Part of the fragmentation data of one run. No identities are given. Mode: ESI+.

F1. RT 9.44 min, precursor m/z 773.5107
398.246 / 100, 399.248 / 27, 400.252 / 3, 401.257 / 3, 416.256 / 11
417.261 / 3, 773.500 / 13

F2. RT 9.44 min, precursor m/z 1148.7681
398.246 / 100, 399.250 / 42, 400.252 / 5, 416.258 / 8, 417.262 / 4
773.501 / 33, 774.504 / 30, 775.507 / 10, 776.518 / 2

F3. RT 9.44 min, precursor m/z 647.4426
199.028 / 7, 325.308 / 7, 327.222 / 5, 341.200 / 5, 343.194 / 100
344.200 / 21, 345.210 / 9, 359.172 / 7, 361.208 / 39, 362.199 / 15
376.275 / 7, 385.170 / 5, 431.428 / 6, 449.430 / 6, 467.442 / 7
485.452 / 8, 486.474 / 8, 575.271 / 5, 593.310 / 7, 644.353 / 6
645.416 / 7, 645.460 / 6

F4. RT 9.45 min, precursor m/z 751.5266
314.170 / 6, 329.168 / 5, 343.192 / 9, 372.251 / 6, 373.266 / 5
374.245 / 6, 375.246 / 7, 375.283 / 7, 376.193 / 6, 376.263 / 100
376.318 / 15, 377.267 / 22, 377.304 / 6, 378.200 / 5, 378.274 / 9
378.330 / 11, 379.281 / 12, 398.246 / 6, 399.255 / 8, 429.254 / 8
447.072 / 6, 749.452 / 7

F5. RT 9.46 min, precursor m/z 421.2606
127.117 / 12, 145.057 / 6, 149.022 / 7, 171.136 / 13, 243.237 / 8
343.191 / 10, 361.214 / 5, 419.280 / 10, 421.257 / 100

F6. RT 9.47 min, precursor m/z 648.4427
161.135 / 8, 164.018 / 7, 268.035 / 7, 309.250 / 5, 327.218 / 8
343.195 / 100, 344.197 / 18, 345.201 / 11, 349.209 / 6, 361.204 / 29
363.227 / 7, 365.232 / 5, 398.240 / 10, 417.192 / 6, 432.420 / 5
449.425 / 8, 485.456 / 8, 487.461 / 6, 577.307 / 7, 635.291 / 11
645.428 / 9, 648.451 / 4

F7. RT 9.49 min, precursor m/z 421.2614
148.115 / 8, 149.024 / 8, 153.058 / 4, 157.126 / 5, 171.134 / 7
201.175 / 6, 418.273 / 3, 418.369 / 4, 419.165 / 5, 419.277 / 7
421.256 / 100

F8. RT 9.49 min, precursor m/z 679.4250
115.090 / 4, 197.075 / 3, 208.095 / 3, 217.029 / 4, 305.247 / 2
333.240 / 2, 349.212 / 5, 353.252 / 5, 354.268 / 2, 509.341 / 3
676.292 / 3, 677.306 / 4, 677.410 / 4, 677.481 / 3, 677.565 / 3
679.419 / 100

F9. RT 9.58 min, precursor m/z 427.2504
133.097 / 6, 155.041 / 8, 189.018 / 10, 301.140 / 8, 313.077 / 7
337.204 / 10, 379.301 / 9, 425.225 / 5, 425.287 / 100, 427.244 / 42

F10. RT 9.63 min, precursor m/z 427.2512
110.981 / 2, 127.105 / 2, 188.157 / 3, 189.015 / 5, 215.181 / 2
301.143 / 5, 379.344 / 2, 425.288 / 100, 427.246 / 35

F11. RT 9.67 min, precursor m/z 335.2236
107.096 / 64, 122.075 / 76, 130.125 / 66, 149.023 / 56, 168.028 / 100
175.140 / 49, 201.829 / 65, 223.092 / 61, 319.202 / 67, 320.202 / 51
333.156 / 47

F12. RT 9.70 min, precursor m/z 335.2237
142.126 / 4, 149.024 / 3, 153.052 / 4, 161.140 / 5, 168.031 / 8
169.036 / 3, 223.095 / 6, 223.175 / 4, 224.130 / 5, 255.131 / 5
277.215 / 4, 316.217 / 3, 333.153 / 4, 333.223 / 4, 333.283 / 6
335.219 / 100

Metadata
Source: Cyanobacteria
MS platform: maXis
Preparation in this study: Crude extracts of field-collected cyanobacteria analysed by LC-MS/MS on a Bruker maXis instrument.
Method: maXis LC-MS/MS
Material: field-collected marine cyanobacteria crude extract
Data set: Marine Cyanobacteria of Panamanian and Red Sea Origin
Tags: cyanobacteria
MassIVE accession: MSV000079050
